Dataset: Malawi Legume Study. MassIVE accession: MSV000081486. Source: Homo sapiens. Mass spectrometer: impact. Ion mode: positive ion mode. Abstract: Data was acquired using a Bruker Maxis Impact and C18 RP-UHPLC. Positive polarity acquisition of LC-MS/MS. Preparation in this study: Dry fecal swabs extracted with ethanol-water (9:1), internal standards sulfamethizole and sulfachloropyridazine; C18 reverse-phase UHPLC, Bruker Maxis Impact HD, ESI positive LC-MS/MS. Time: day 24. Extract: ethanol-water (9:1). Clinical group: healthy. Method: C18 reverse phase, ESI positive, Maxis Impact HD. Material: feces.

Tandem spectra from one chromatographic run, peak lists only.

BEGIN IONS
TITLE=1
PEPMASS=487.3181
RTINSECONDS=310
90.068 8
95.061 7
131.016 7
162.115 14
282.986 9
309.191 7
337.970 9
371.901 8
377.035 7
395.009 7
395.164 7
416.067 7
430.199 9
445.027 8
447.215 10
448.216 8
449.263 8
467.033 11
468.276 8
480.009 7
485.168 7
487.321 100
END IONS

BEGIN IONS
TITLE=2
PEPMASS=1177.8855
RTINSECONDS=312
195.139 2
275.201 2
339.269 3
357.279 100
358.283 27
359.285 3
375.291 11
749.575 2
785.594 37
786.598 18
787.600 5
END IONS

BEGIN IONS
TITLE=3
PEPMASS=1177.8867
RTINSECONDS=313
175.147 4
243.211 2
275.203 3
339.267 3
357.279 100
358.282 31
359.283 2
375.288 13
376.295 3
393.302 2
749.571 3
767.571 2
785.591 34
786.596 25
787.602 5
END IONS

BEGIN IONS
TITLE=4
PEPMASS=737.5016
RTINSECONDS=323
184.074 7
260.126 4
279.167 4
284.180 5
295.074 4
306.273 6
312.922 4
331.214 4
434.970 4
487.028 4
544.653 4
561.334 4
635.247 4
640.031 6
654.302 4
655.848 4
677.682 6
713.139 4
718.024 4
734.610 5
735.573 4
737.504 100
END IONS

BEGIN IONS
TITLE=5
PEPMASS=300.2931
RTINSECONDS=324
83.086 10
85.965 10
95.085 7
115.076 8
133.063 7
170.091 9
177.128 15
177.169 8
201.162 7
213.010 7
243.117 7
252.271 14
254.973 8
260.169 12
264.260 8
266.018 7
268.222 7
272.147 8
281.183 9
282.278 100
283.281 25
284.265 8
END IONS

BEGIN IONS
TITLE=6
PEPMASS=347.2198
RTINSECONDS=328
116.073 6
125.028 9
143.000 5
149.017 8
150.083 6
154.058 4
184.082 5
187.860 4
189.055 5
193.070 4
226.007 9
229.130 4
246.044 4
246.160 5
247.081 5
250.938 6
281.931 4
300.996 4
310.087 5
331.205 5
343.964 4
347.220 100
END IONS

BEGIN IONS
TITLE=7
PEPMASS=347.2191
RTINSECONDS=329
80.949 6
119.037 7
162.921 7
165.082 5
193.059 9
215.816 10
271.136 10
287.104 12
302.193 8
307.141 6
309.120 7
317.235 8
327.237 6
340.208 9
345.215 9
347.219 100
END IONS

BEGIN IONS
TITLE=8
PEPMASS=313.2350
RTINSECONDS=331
85.030 4
109.108 4
118.915 6
143.047 5
149.019 5
149.059 30
198.946 5
220.908 4
228.068 4
231.120 4
231.159 4
238.971 5
270.129 5
270.151 4
273.179 4
282.902 4
293.225 6
294.116 6
294.253 6
297.077 5
311.167 4
313.234 100
END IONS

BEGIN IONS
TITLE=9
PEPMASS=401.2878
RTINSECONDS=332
82.943 5
127.980 7
145.102 6
147.115 6
199.155 5
211.103 6
211.146 5
215.023 8
252.998 7
255.207 5
276.270 7
286.034 6
345.125 6
347.168 7
366.308 5
367.008 7
369.034 8
384.306 20
386.190 6
399.090 8
399.294 16
401.287 100
END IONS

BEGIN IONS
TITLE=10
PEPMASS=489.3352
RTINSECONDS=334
85.029 11
107.049 9
116.070 10
117.071 9
146.106 8
193.035 9
193.964 8
226.850 8
272.967 10
291.024 11
351.021 9
355.220 8
389.031 8
401.180 11
407.054 8
438.196 9
460.221 14
480.717 11
486.266 9
486.397 8
487.308 12
489.340 100
END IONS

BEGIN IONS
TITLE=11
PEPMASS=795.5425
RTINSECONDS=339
121.099 4
149.098 5
154.996 4
174.057 4
185.993 4
233.177 5
250.062 4
298.011 5
322.998 4
365.049 5
457.293 4
481.083 7
490.158 4
689.001 4
716.056 4
723.061 4
726.910 4
730.107 4
777.956 6
788.849 4
792.596 4
795.543 100
END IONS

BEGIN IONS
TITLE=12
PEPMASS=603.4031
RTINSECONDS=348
189.092 7
192.945 7
207.154 11
210.217 9
215.108 8
276.058 8
276.862 7
287.195 7
293.235 7
341.308 20
407.192 7
493.155 13
497.188 9
532.962 8
542.676 9
557.276 8
558.288 8
561.369 7
577.325 9
578.026 9
598.280 8
603.411 100
END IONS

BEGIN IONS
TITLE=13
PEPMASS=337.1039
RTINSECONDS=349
84.079 3
94.038 2
160.013 3
193.120 3
219.007 3
221.956 3
231.836 2
232.915 2
258.059 2
263.172 2
277.118 2
297.149 2
298.165 2
328.139 3
329.174 4
335.033 2
335.080 2
335.212 2
337.105 100
END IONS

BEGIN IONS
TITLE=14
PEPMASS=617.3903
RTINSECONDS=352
186.967 38
188.092 36
227.924 39
232.917 41
245.941 71
246.919 47
247.934 32
269.933 62
274.930 41
285.952 42
291.936 37
311.950 47
329.960 52
393.971 41
413.981 59
435.984 40
455.982 37
475.992 71
477.990 59
540.011 99
558.012 60
617.391 100
END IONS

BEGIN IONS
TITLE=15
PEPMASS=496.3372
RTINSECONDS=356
124.998 8
158.039 11
159.033 8
173.020 17
184.055 22
184.075 100
185.078 16
211.126 9
231.207 8
316.225 9
377.450 8
391.825 9
413.148 7
415.736 8
417.367 14
436.526 10
460.429 10
476.031 8
493.326 8
494.122 11
494.327 7
494.815 10
END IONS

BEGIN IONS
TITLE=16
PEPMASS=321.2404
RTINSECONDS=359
93.069 6
97.105 8
98.102 4
123.116 6
125.137 5
149.121 5
154.941 6
164.984 4
179.144 4
182.051 9
193.160 4
205.077 4
220.214 5
262.200 4
263.238 20
266.919 6
281.245 6
286.132 5
301.149 5
303.116 11
319.153 4
321.239 100
END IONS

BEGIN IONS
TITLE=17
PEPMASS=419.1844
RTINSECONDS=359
146.987 11
154.159 11
162.023 5
172.947 5
175.131 5
178.152 7
192.001 6
203.044 4
221.230 5
263.075 5
263.136 7
273.004 6
337.291 6
343.038 6
355.221 4
357.224 4
358.742 6
399.994 6
409.730 4
414.151 5
417.283 4
419.181 100
END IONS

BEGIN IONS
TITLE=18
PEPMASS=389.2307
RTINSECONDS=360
80.950 8
85.029 15
147.043 7
171.047 7
173.955 7
195.176 7
214.900 8
232.775 9
236.973 6
245.004 6
257.709 8
279.942 6
288.925 8
289.174 9
313.209 6
314.867 6
329.136 7
333.204 6
368.148 7
379.822 7
387.343 6
389.230 100
END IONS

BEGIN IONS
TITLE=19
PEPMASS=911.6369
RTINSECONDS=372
129.063 5
140.070 6
154.931 6
187.059 5
208.136 5
252.273 5
331.214 5
333.213 7
357.219 7
448.797 7
459.214 6
529.563 5
560.521 6
592.258 5
727.077 6
779.292 7
788.995 5
790.827 5
851.046 6
863.791 6
868.605 6
911.633 100
END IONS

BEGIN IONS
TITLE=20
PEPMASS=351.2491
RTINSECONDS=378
137.130 9
205.018 5
249.145 8
291.234 5
317.113 5
320.965 6
322.125 10
327.173 7
349.308 6
351.253 100
END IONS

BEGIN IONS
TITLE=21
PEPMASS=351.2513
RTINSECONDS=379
109.101 8
119.082 8
135.114 7
166.086 5
182.968 6
184.075 6
216.977 8
219.047 5
247.929 6
288.864 7
296.273 7
296.896 7
314.226 10
351.249 100
END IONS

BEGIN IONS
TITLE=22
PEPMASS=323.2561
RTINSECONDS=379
93.065 7
99.117 7
113.095 7
125.095 8
145.098 11
149.081 8
153.134 11
177.167 11
181.166 8
191.182 7
195.180 6
203.180 7
237.031 7
247.245 13
265.252 27
283.146 6
283.270 28
307.175 7
314.185 16
315.174 9
321.236 13
323.259 100
END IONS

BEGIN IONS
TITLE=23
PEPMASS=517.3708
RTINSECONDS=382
104.107 3
146.985 3
188.112 4
195.040 4
197.076 4
217.073 4
226.941 3
250.004 4
294.126 4
323.258 3
349.187 3
377.312 3
386.177 5
403.208 3
427.717 5
435.383 4
446.782 3
454.126 5
464.222 4
488.378 4
515.293 4
517.375 100
END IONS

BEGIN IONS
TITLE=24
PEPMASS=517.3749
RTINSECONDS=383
104.110 19
184.077 9
216.071 7
283.728 6
298.333 8
316.670 5
380.281 4
385.810 6
411.216 9
411.268 6
413.155 5
457.043 5
459.223 15
459.252 10
460.258 4
460.428 4
478.215 7
490.536 5
496.009 4
514.292 5
515.308 6
517.369 100
END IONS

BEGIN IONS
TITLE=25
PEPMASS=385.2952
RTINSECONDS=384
84.082 11
85.031 9
95.085 7
105.067 9
147.115 9
160.970 9
161.129 10
166.082 6
190.129 8
201.157 7
265.074 9
275.048 6
317.119 13
344.215 8
356.994 7
357.236 16
364.387 9
367.145 8
367.333 9
368.201 7
368.348 17
385.292 100
END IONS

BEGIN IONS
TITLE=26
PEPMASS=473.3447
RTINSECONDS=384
81.070 5
117.090 6
128.061 10
175.127 9
195.003 9
231.120 5
233.180 5
299.252 6
313.270 12
330.731 10
336.942 5
342.244 8
343.183 5
362.858 6
390.994 6
396.259 8
401.228 8
456.284 5
464.828 7
471.332 6
471.721 10
473.348 100
END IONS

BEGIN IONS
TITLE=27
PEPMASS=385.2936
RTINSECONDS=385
83.084 5
95.086 7
109.103 5
125.133 5
148.065 6
149.946 8
166.088 5
191.064 6
203.186 5
231.201 5
235.990 9
241.950 7
257.228 5
297.174 7
334.119 6
338.005 6
339.129 8
357.234 11
367.273 5
383.059 5
383.287 5
385.295 100
END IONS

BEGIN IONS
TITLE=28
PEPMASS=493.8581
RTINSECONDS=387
104.103 12
113.007 15
113.126 11
137.100 13
154.901 12
178.024 11
184.074 100
185.088 12
203.067 12
229.048 20
233.175 13
330.128 15
332.088 14
332.849 11
343.041 13
391.214 20
395.194 17
412.117 13
437.094 11
466.814 13
485.329 13
491.267 11
END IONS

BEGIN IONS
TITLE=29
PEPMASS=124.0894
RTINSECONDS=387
83.062 9
84.045 8
107.060 11
124.086 100
END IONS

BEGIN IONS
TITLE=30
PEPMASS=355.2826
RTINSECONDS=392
98.859 8
109.103 6
117.072 8
125.032 6
135.080 6
137.085 10
161.969 6
177.127 8
199.140 6
202.010 6
218.924 6
228.887 7
234.886 8
254.082 9
291.885 6
299.145 11
303.128 8
313.167 8
313.274 11
331.304 13
353.260 13
355.280 100
END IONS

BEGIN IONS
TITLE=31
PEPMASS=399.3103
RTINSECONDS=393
84.080 3
109.066 3
163.014 3
172.963 4
187.113 4
209.036 4
233.070 4
243.212 3
274.124 3
277.230 4
289.220 3
293.032 3
302.829 3
303.163 3
347.001 5
355.119 3
368.000 4
392.336 4
397.185 5
397.267 4
397.324 3
399.305 100
END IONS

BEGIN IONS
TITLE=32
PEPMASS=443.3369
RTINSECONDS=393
97.090 7
109.097 5
121.100 5
123.116 5
139.113 6
145.089 6
161.131 9
163.157 6
184.051 7
203.182 8
220.861 5
222.116 6
234.200 8
243.146 6
388.290 6
411.748 6
413.014 6
423.360 12
424.157 5
424.372 7
441.354 10
443.331 100
END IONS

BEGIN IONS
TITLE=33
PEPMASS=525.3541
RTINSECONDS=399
117.092 6
133.091 4
162.074 3
176.135 4
177.117 4
184.083 5
224.936 4
234.901 3
337.207 3
341.310 17
342.298 5
351.964 3
353.309 3
354.309 3
361.124 3
412.891 5
447.291 5
508.334 5
509.415 5
522.360 3
523.608 3
525.354 100
END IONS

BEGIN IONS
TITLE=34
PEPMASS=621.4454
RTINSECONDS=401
125.991 10
204.971 10
245.940 24
247.934 15
267.944 11
269.938 11
274.933 12
289.946 15
331.953 13
333.947 11
351.961 12
393.971 17
413.974 10
415.970 11
455.989 14
475.994 19
477.991 18
540.007 44
541.012 9
558.018 20
619.442 100
621.444 16
END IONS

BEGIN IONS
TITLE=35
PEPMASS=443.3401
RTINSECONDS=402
99.120 2
149.132 2
169.097 2
189.163 1
190.963 1
229.943 2
282.280 1
299.918 2
337.114 2
343.933 2
361.221 1
377.201 1
377.341 2
398.128 1
405.919 2
423.188 2
440.378 2
441.169 2
441.270 1
441.320 2
441.374 1
443.335 100
END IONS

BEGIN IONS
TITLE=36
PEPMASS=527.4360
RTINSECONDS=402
88.040 22
89.062 57
177.112 26
184.072 24
237.039 12
260.049 13
284.176 17
302.820 18
327.205 90
328.211 18
341.308 100
342.309 17
354.304 19
401.258 12
485.094 15
509.407 42
515.265 12
518.026 17
525.304 30
525.351 90
525.853 38
527.430 28
END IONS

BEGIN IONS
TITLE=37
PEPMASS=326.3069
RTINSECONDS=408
76.994 5
81.071 7
83.084 5
95.085 5
109.093 7
113.096 5
135.118 9
179.177 4
186.225 5
191.088 4
202.011 6
209.032 4
240.267 4
259.113 4
285.279 7
308.293 10
309.296 10
310.273 4
311.333 5
317.259 4
324.294 7
326.309 100
END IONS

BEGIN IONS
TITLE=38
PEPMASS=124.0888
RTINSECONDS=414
123.055 6
123.091 10
123.989 4
124.088 100
124.154 4
END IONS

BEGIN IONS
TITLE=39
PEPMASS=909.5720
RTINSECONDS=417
139.111 8
291.188 9
314.903 7
317.066 7
346.130 7
355.312 8
413.165 7
427.355 7
456.375 13
457.390 14
550.540 7
581.207 7
620.278 11
736.496 8
792.620 8
812.210 7
864.654 7
873.967 7
896.879 7
902.585 7
905.558 7
909.578 100
END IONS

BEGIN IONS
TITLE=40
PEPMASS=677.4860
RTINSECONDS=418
113.039 6
308.291 7
326.300 8
337.229 7
365.140 10
366.858 10
520.452 8
520.512 15
534.829 7
536.539 7
537.492 11
538.448 14
538.521 48
539.506 7
539.555 7
582.436 9
583.107 7
644.060 7
663.400 8
666.418 8
675.534 12
677.478 100
END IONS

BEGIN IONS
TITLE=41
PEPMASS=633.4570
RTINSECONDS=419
132.974 7
144.102 7
150.140 6
163.038 7
166.046 7
212.230 7
237.008 8
274.088 5
289.219 7
298.137 9
303.162 7
322.171 6
328.377 6
383.009 6
457.316 6
519.265 5
541.386 7
565.031 7
581.766 5
631.318 8
631.406 5
633.463 100
END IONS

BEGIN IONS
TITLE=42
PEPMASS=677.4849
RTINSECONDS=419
75.058 7
169.188 8
191.051 6
201.152 6
211.054 7
231.136 6
234.901 6
268.259 6
284.305 7
318.791 6
339.111 7
365.153 7
482.853 8
507.187 6
521.516 6
537.497 21
538.528 31
539.536 6
560.181 7
630.106 7
636.037 7
677.483 100
END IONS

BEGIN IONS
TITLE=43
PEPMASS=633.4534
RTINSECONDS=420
85.030 4
120.080 5
209.060 5
209.130 4
258.027 4
322.872 3
342.094 3
356.986 3
358.067 3
373.154 3
378.298 4
397.112 3
424.361 4
437.228 3
450.701 4
494.493 4
536.252 3
539.077 3
575.896 5
616.383 4
630.494 3
633.461 100
END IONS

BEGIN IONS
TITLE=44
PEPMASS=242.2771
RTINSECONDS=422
85.102 86
95.064 90
158.087 76
176.811 100
240.108 62
END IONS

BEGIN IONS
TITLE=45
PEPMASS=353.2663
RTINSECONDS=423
80.949 7
83.086 6
88.042 6
103.073 6
111.045 5
126.029 6
158.964 7
177.048 6
204.935 8
209.227 5
265.247 5
293.247 5
296.278 6
310.302 6
331.305 14
338.287 5
338.350 6
343.282 7
348.077 6
351.223 12
351.259 5
353.262 100
END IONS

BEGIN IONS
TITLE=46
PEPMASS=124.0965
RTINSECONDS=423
100.945 100
END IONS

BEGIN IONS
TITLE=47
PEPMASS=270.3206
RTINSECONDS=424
81.071 100
85.101 84
116.002 70
148.086 44
161.106 42
177.155 56
209.837 56
214.988 72
229.231 42
END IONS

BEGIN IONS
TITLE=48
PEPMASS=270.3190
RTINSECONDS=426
80.950 5
82.943 4
85.104 12
99.115 4
112.083 4
158.155 7
210.080 4
212.097 5
216.000 4
228.238 15
230.121 5
233.077 3
270.316 100
END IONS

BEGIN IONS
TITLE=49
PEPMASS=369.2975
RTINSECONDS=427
80.948 6
95.084 3
118.076 6
148.121 4
162.136 6
223.814 5
244.134 4
259.128 4
283.239 3
302.201 3
307.107 4
310.167 3
324.333 4
336.098 5
352.211 3
367.124 3
367.258 7
369.296 100
END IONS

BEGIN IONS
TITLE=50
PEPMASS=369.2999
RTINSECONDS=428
80.952 12
106.052 8
125.039 6
132.007 11
149.129 9
161.136 11
167.072 8
175.148 6
176.943 7
179.042 6
203.106 6
220.130 5
225.108 7
242.138 9
264.964 8
272.068 5
295.306 8
306.191 5
324.319 15
367.262 6
369.296 100
END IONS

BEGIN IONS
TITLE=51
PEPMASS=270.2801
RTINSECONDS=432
108.090 6
117.011 9
148.086 8
178.989 11
214.079 7
216.903 8
228.226 12
232.131 7
235.201 7
253.151 5
254.253 11
270.283 100
END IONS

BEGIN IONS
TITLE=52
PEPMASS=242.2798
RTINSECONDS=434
106.943 84
170.016 100
189.944 96
218.008 84
219.014 96
END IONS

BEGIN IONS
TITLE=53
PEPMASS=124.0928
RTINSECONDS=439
83.064 100
84.045 100
116.968 81
END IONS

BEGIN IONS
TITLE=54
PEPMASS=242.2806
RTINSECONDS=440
97.065 66
159.903 66
162.109 81
200.153 75
216.876 100
END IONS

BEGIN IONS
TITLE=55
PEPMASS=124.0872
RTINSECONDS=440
83.061 4
124.087 100
END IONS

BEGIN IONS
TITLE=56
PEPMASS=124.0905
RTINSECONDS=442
83.062 3
84.044 2
108.065 3
124.088 100
END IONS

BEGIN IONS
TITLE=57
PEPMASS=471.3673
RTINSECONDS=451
98.984 5
147.112 6
165.067 5
200.952 6
205.986 5
206.089 5
231.195 6
251.245 8
266.848 4
267.117 6
277.228 7
316.306 4
336.982 4
337.167 4
338.203 6
346.960 10
410.970 7
412.993 6
424.694 5
429.230 4
430.453 6
471.363 100
END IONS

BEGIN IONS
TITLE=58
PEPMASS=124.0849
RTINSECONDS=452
99.948 4
107.061 3
124.087 100
END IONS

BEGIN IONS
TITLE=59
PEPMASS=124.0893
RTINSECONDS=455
83.058 2
84.045 3
109.033 3
124.087 100
END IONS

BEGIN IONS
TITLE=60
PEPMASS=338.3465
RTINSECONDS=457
83.088 58
85.067 58
95.086 53
99.083 68
132.993 100
133.981 50
135.109 68
163.146 53
197.147 74
205.120 45
206.914 45
226.885 42
321.308 84
END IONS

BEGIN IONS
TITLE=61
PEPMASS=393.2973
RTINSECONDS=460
90.977 9
99.117 7
110.064 6
140.913 7
155.008 9
167.037 4
175.032 5
184.076 8
226.951 6
234.982 5
240.977 5
264.282 10
277.099 5
337.101 5
369.155 7
388.164 4
391.330 9
393.299 100
END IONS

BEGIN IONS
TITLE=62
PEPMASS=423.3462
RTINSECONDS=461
80.948 5
90.976 6
100.094 7
119.089 6
133.100 10
155.005 7
161.017 5
233.229 4
241.208 6
249.009 6
264.244 5
278.820 6
325.316 5
335.172 5
345.068 5
359.225 5
364.251 5
398.267 5
421.235 7
421.308 10
421.403 7
423.349 100
END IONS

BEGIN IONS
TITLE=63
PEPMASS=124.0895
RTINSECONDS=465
84.047 2
116.971 2
124.087 100
END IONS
